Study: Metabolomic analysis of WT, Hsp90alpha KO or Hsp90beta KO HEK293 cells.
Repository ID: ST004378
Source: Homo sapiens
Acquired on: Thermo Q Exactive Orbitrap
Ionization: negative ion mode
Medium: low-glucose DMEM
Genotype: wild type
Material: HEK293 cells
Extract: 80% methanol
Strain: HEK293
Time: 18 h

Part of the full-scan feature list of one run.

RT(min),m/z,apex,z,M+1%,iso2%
10.92,988.299,1.0e5,-,-,-
10.92,182.059,8.3e4,-,-,-
10.92,150.002,7.9e4,-,-,-
10.92,950.322,7.5e4,-,-,-
10.92,168.100,6.6e4,-,-,-
10.92,150.020,6.2e4,-,-,-
10.92,712.196,5.9e4,-,-,-
10.92,193.026,5.7e4,-,-,-
10.92,118.970,5.6e4,-,-,-
10.92,101.741,3.7e4,-,-,-
10.94,441.072,1.3e5,-,-,-
10.94,96.009,9.5e4,-,-,-
10.94,199.065,6.8e4,-,-,-
10.94,234.158,6.6e4,-,-,-
10.94,163.015,6.2e4,-,-,-
10.94,79.704,6.1e4,-,-,-
10.94,90.516,6.0e4,-,-,-
10.94,140.994,5.4e4,-,-,-
10.96,122.025,1.8e5,-,-,-
10.96,219.033,1.6e5,-,-,-
10.96,221.067,1.1e5,-,-,-
10.96,411.130,8.1e4,-,-,-
10.96,84.852,7.7e4,-,-,-
10.96,251.148,6.8e4,-,-,-
10.96,140.868,5.4e4,-,-,-
10.96,155.031,4.2e4,-,-,-
10.98,76.521,2.7e5,-,-,-
10.98,243.099,2.7e5,-,-,-
10.98,243.077,2.6e5,-,-,-
10.98,337.094,2.1e5,-,-,-
10.98,169.040,2.0e5,-,-,-
10.98,218.044,1.7e5,-,-,-
10.98,608.214,1.1e5,-,-,-
10.98,334.126,8.3e4,-,-,-
10.98,197.057,8.3e4,-,-,-
10.98,95.961,6.8e4,-,-,-
11.00,242.093,3.8e5,-,-,-
11.00,155.002,3.8e5,-,-,-
11.00,891.271,2.7e5,1,29,41
11.00,148.052,1.5e5,-,-,-
11.00,155.071,1.5e5,-,-,-
11.00,151.040,1.3e5,-,-,-
11.00,97.167,1.0e5,-,-,-
11.00,126.905,9.6e4,-,-,-
11.00,203.912,6.6e4,-,-,-
11.00,509.809,6.3e4,-,-,-
11.00,199.098,6.2e4,-,-,-
11.00,104.581,6.2e4,-,-,-
11.00,72.102,6.1e4,-,-,-
11.00,190.004,6.0e4,-,-,-
11.00,556.138,3.8e4,-,-,-
11.00,81.359,3.3e4,-,-,-
11.02,672.214,2.4e5,1,26,-
11.02,855.291,7.7e4,-,-,-
11.02,225.064,7.7e4,-,-,-
11.02,241.982,7.4e4,-,-,-
11.02,344.050,5.8e4,-,-,-
11.02,167.035,3.7e4,-,-,-
11.02,90.011,3.3e4,-,-,-
11.04,288.066,2.8e5,-,-,-
11.04,131.448,1.1e5,-,-,-
11.04,250.103,9.3e4,-,-,-
11.04,99.818,9.0e4,-,-,-
11.04,152.046,6.6e4,-,-,-
11.04,155.825,5.3e4,-,-,-
11.04,318.077,4.4e4,-,-,-
11.04,160.007,4.0e4,-,-,-
11.04,177.092,3.8e4,-,-,-
11.04,200.174,3.4e4,-,-,-
11.06,241.012,1.7e5,-,-,-
11.06,342.053,1.7e5,-,-,-
11.06,156.912,1.6e5,-,-,-
11.06,399.261,1.5e5,-,-,-
11.06,213.186,1.4e5,-,-,-
11.06,254.078,1.3e5,-,-,-
11.06,151.061,1.2e5,-,-,-
11.06,168.054,1.0e5,-,-,-
11.06,139.017,9.4e4,-,-,-
11.06,87.055,8.1e4,-,-,-
11.06,547.101,8.0e4,-,-,-
11.06,154.051,7.9e4,-,-,-
11.06,161.036,7.8e4,-,-,-
11.06,112.373,7.2e4,-,-,-
11.06,723.564,4.4e4,-,-,-
11.06,210.088,3.7e4,-,-,-
11.06,169.025,3.5e4,-,-,-
11.06,242.182,3.0e4,-,-,-
11.06,135.021,3.0e4,-,-,-
11.08,979.318,3.4e5,1,45,-
11.08,171.139,2.9e5,-,-,-
11.08,311.093,1.1e5,-,-,-
11.08,554.117,1.0e5,-,-,-
11.08,171.981,1.0e5,-,-,-
11.08,653.145,8.2e4,-,-,-
11.08,270.102,8.0e4,-,-,-
11.08,122.033,7.5e4,-,-,-
11.08,185.057,7.5e4,-,-,-
11.08,195.046,4.2e4,-,-,-
11.08,208.036,3.8e4,-,-,-
11.08,185.076,3.3e4,-,-,-
